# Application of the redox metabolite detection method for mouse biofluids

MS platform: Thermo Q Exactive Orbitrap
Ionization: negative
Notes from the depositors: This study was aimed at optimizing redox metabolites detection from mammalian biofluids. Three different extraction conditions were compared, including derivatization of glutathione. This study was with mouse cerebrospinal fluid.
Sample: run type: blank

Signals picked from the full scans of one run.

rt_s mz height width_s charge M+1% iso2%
1196 294.179 1.6e4 29 - - -
1196 299.888 1.5e4 12 - - -
1196 211.145 1.5e4 6 - - -
1196 208.954 1.5e4 6 - - -
1196 130.087 1.3e4 8 - - -
1196 241.057 1.2e4 12 - - -
1198 121.066 1.6e4 8 - - -
1199 265.164 2.0e4 6 - - -
1199 141.056 2.0e4 15 - - -
1199 96.985 1.6e4 9 - - -
1199 242.221 1.5e4 3 - - -
1199 302.897 1.5e4 7 - - -
1199 173.046 1.5e4 11 - - -
1199 300.894 1.3e4 11 - - -
1199 197.155 1.3e4 11 - - -
1199 253.145 1.2e4 11 - - -
1199 251.148 1.2e4 6 - - -
1201 213.143 2.0e4 45 - - -
1201 251.165 1.6e4 6 - - -
1201 248.928 1.4e4 9 - - -
1201 373.063 1.3e4 12 - - -
1201 247.170 1.2e4 11 - - -
1201 182.964 1.2e4 6 - - -
1202 322.893 2.0e4 8 - - -
1202 127.015 1.4e4 11 - - -
1202 255.919 1.4e4 15 - - -
1202 392.863 1.3e4 9 - - -
1202 239.202 1.2e4 5 - - -
1202 315.886 1.2e4 11 - - -
1202 197.082 1.1e4 21 - - -
1204 212.002 1.7e4 14 - - -
1204 96.960 1.6e4 38 - - -
1204 378.874 1.4e4 4 - - -
1204 300.904 1.3e4 6 - - -
1205 416.947 2.5e4 3 - - -
1205 169.098 2.2e4 12 - - -
1205 362.855 1.5e4 5 - - -
1205 297.153 1.2e4 14 - - -
1205 228.926 1.2e4 11 - - -
1205 256.916 1.2e4 4 - - -
1207 134.047 2.2e4 15 - - -
1207 342.873 2.1e4 9 - - -
1207 225.150 1.9e4 9 - - -
1207 216.934 1.6e4 6 - - -
1207 242.221 1.6e4 9 - - -
1207 258.921 1.5e4 15 - - -
1207 153.031 1.4e4 6 - - -
1207 153.056 1.4e4 12 - - -
1207 127.051 1.2e4 12 - - -
1208 167.038 2.3e4 30 - - -
1208 123.045 2.2e4 24 - - -
1208 139.077 1.6e4 20 - - -
1208 291.160 1.4e4 6 - - -
1208 166.015 1.4e4 18 - - -
1208 278.881 1.3e4 27 - - -
1208 388.865 1.2e4 5 - - -
1208 262.153 1.2e4 11 - - -
1208 293.891 1.2e4 5 - - -
1210 213.150 2.1e4 50 - - -
1210 125.024 1.8e4 21 - - -
1211 207.139 1.7e4 18 - - -
1211 267.233 1.3e4 12 - - -
1211 377.861 1.2e4 5 - - -
1211 449.830 1.2e4 9 - - -
1213 126.020 2.5e4 15 - - -
1213 179.056 1.9e4 6 - - -
1213 143.035 1.8e4 50 - - -
1213 221.118 1.7e4 6 - - -
1213 130.096 1.6e4 8 - - -
1213 460.843 1.5e4 11 - - -
1213 123.009 1.5e4 6 - - -
1213 153.031 1.4e4 9 - - -
1213 179.071 1.2e4 8 - - -
1214 96.988 1.9e4 11 - - -
1214 121.066 1.5e4 6 - - -
1214 125.036 1.3e4 9 - - -
1214 270.893 1.1e4 32 - - -
1216 94.038 1.7e4 9 - - -
1216 236.174 1.6e4 8 - - -
1216 370.854 1.5e4 15 - - -
1216 436.827 1.1e4 6 - - -
1217 240.059 1.6e4 10 - - -
1217 102.064 1.5e4 20 - - -
1217 247.170 1.5e4 11 - - -
1217 197.155 1.4e4 9 - - -
1217 319.884 1.3e4 5 - - -
1217 152.984 1.3e4 11 - - -
1217 97.041 1.2e4 6 - - -
1217 254.932 1.2e4 6 - - -
1217 433.027 1.2e4 5 - - -
1217 294.924 1.2e4 12 - - -
1217 182.964 1.1e4 12 - - -
1219 97.030 1.9e4 20 - - -
1219 450.818 1.7e4 12 - - -
1219 215.093 1.3e4 8 - - -
1219 396.853 1.2e4 5 - - -
1219 343.871 1.2e4 9 - - -
1219 239.129 1.1e4 5 - - -
1220 166.066 1.8e4 44 - - -
1220 322.893 1.4e4 6 - - -
1220 197.097 1.3e4 9 - - -
1220 296.883 1.3e4 5 - - -
1222 355.879 2.8e4 11 - - -
1222 196.936 2.3e4 33 - - -
1222 179.056 1.7e4 11 - - -
1222 94.030 1.5e4 12 - - -
1222 130.087 1.4e4 11 - - -
1222 426.858 1.3e4 3 - - -
1222 392.864 1.2e4 15 - - -
1223 416.854 2.3e4 25 - - -
1223 156.952 2.0e4 30 - - -
1223 83.014 1.8e4 24 - - -
1223 207.139 1.7e4 11 - - -
1223 163.040 1.4e4 23 - - -
1223 368.881 1.1e4 8 - - -
1225 352.869 1.9e4 6 - - -
1225 194.940 1.8e4 15 - - -
1225 126.020 1.5e4 9 - - -
1225 151.051 1.4e4 20 - - -
1225 225.150 1.4e4 11 - - -
1225 139.077 1.3e4 8 - - -
1226 256.916 1.8e4 17 - - -
1226 192.103 1.7e4 12 - - -
1226 247.912 1.4e4 9 - - -
1226 232.950 1.3e4 11 - - -
1228 130.051 2.2e4 14 - - -
1228 127.004 1.9e4 18 - - -
1228 83.050 1.5e4 9 - - -
1228 254.932 1.4e4 5 - - -
1228 167.108 1.3e4 11 - - -
1228 183.139 1.2e4 6 - - -
1229 372.893 1.2e4 11 - - -
1229 201.113 2.2e4 30 - - -
1229 167.038 2.0e4 21 - - -
1229 456.834 1.7e4 6 - - -
1229 152.044 1.4e4 6 - - -
1229 254.221 1.3e4 20 - - -
1229 153.031 1.3e4 9 - - -
1229 224.028 1.3e4 3 - - -
1229 428.826 1.2e4 14 - - -
1231 280.905 1.8e4 11 - - -
1231 120.046 1.6e4 9 - - -
1231 94.038 1.3e4 20 - - -
1231 464.991 1.2e4 12 - - -
1232 315.058 1.4e4 6 - - -
1232 225.186 1.2e4 13 - - -
1232 179.989 1.2e4 11 - - -
1234 125.036 1.5e4 12 - - -
1234 227.129 1.4e4 5 - - -
1234 364.991 1.2e4 3 - - -
1234 127.015 1.2e4 14 - - -
1234 144.030 1.2e4 11 - - -
1234 242.221 1.2e4 12 - - -
1235 134.047 2.1e4 9 - - -
1235 239.140 1.8e4 6 - - -
1235 356.875 1.7e4 9 - - -
1235 114.952 1.6e4 9 - - -
1235 392.835 1.5e4 11 - - -
1235 109.030 1.5e4 14 - - -
1235 377.860 1.2e4 12 - - -
1237 139.077 1.6e4 20 - - -
1237 234.957 1.5e4 14 - - -
1237 170.082 1.4e4 17 - - -
1237 225.025 1.3e4 6 - - -
1237 212.075 1.3e4 15 - - -
1237 239.202 1.2e4 5 - - -
1237 522.806 1.2e4 9 - - -
1238 125.024 1.6e4 20 - - -
1238 127.051 1.2e4 6 - - -
1238 292.875 1.2e4 3 - - -
1240 267.233 1.9e4 6 - - -
1240 313.079 1.4e4 5 - - -
1240 498.799 1.3e4 9 - - -
1240 450.818 1.3e4 6 - - -
1240 179.056 1.3e4 8 - - -
1241 134.973 2.1e4 39 - - -
1241 130.087 2.0e4 6 - - -
1241 143.035 1.7e4 20 - - -
1241 270.893 1.6e4 6 - - -
1241 152.984 1.5e4 32 - - -
1241 152.044 1.5e4 8 - - -
1241 213.150 1.4e4 9 - - -
1243 315.885 1.9e4 11 - - -
1243 116.072 1.7e4 12 - - -
1243 109.030 1.6e4 6 - - -
1243 139.015 1.2e4 9 - - -
1244 255.919 2.0e4 9 - - -
1244 163.113 1.7e4 30 - - -
1244 201.077 1.5e4 12 - - -
1244 97.030 1.4e4 20 - - -
1244 254.221 1.3e4 6 - - -
1244 74.025 1.2e4 12 - - -
1244 260.929 1.2e4 4 - - -
1246 169.098 1.9e4 8 - - -
1246 343.871 1.5e4 6 - - -
1246 179.056 1.5e4 11 - - -
1246 187.134 1.2e4 6 - - -
1246 250.152 1.1e4 8 - - -
1247 306.986 2.7e4 3 - - -
1247 173.046 1.4e4 11 - - -
